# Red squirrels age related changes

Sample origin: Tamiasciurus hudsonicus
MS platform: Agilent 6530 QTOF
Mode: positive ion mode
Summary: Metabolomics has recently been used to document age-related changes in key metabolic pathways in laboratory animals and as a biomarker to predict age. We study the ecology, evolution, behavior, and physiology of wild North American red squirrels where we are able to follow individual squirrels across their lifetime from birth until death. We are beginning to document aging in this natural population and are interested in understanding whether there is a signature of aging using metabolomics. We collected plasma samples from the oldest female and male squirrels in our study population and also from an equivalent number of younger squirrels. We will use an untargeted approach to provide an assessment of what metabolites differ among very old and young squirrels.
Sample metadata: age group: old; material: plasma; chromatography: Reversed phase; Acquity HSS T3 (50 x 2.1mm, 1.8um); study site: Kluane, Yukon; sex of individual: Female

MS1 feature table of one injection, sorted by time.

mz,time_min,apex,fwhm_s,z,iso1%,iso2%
454.293,22.33,1.5e4,4,1,27,-
775.983,22.33,6.2e3,3,2,125,-
567.288,22.33,6.0e3,3,-,-,-
277.632,22.33,5.5e3,6,-,-,-
276.633,22.34,1.2e4,7,-,-,-
655.336,22.34,9.5e3,3,-,-,-
297.147,22.34,9.2e3,6,2,36,-
528.320,22.34,9.2e3,4,2,51,-
537.305,22.34,4.7e3,3,2,54,-
538.310,22.34,3.6e3,3,-,-,-
480.311,22.35,1.1e4,3,1,32,-
699.365,22.35,9.0e3,2,-,-,-
743.394,22.35,7.2e3,3,-,-,-
688.403,22.35,6.1e3,3,-,-,-
540.320,22.35,5.5e3,2,-,-,-
700.377,22.35,5.2e3,3,-,-,-
635.374,22.35,4.9e3,4,-,-,-
504.323,22.35,3.8e3,5,-,-,-
468.346,22.35,3.4e3,3,-,-,-
840.550,22.35,3.4e3,4,-,-,-
858.578,22.36,1.4e4,4,1,56,52
864.509,22.36,1.3e4,5,1,53,-
624.384,22.36,8.0e3,4,1,41,-
646.387,22.36,4.3e3,5,1,53,-
564.329,22.37,1.0e4,3,2,57,-
341.265,22.37,7.4e3,3,-,-,-
292.655,22.37,6.1e3,4,2,32,-
573.321,22.37,5.7e3,3,2,60,-
876.546,22.37,4.0e3,6,1,78,-
792.471,22.37,3.6e3,3,-,-,-
325.652,22.38,1.4e4,3,2,36,-
708.437,22.38,1.1e4,5,-,-,-
332.678,22.38,7.8e3,3,-,-,-
326.651,22.38,7.1e3,3,-,-,-
613.348,22.38,5.5e3,4,2,65,-
317.243,22.38,5.4e3,3,-,-,-
324.654,22.38,4.7e3,2,-,-,-
728.421,22.38,4.6e3,4,1,54,-
629.357,22.38,4.2e3,4,-,-,-
861.556,22.38,3.7e3,4,-,-,-
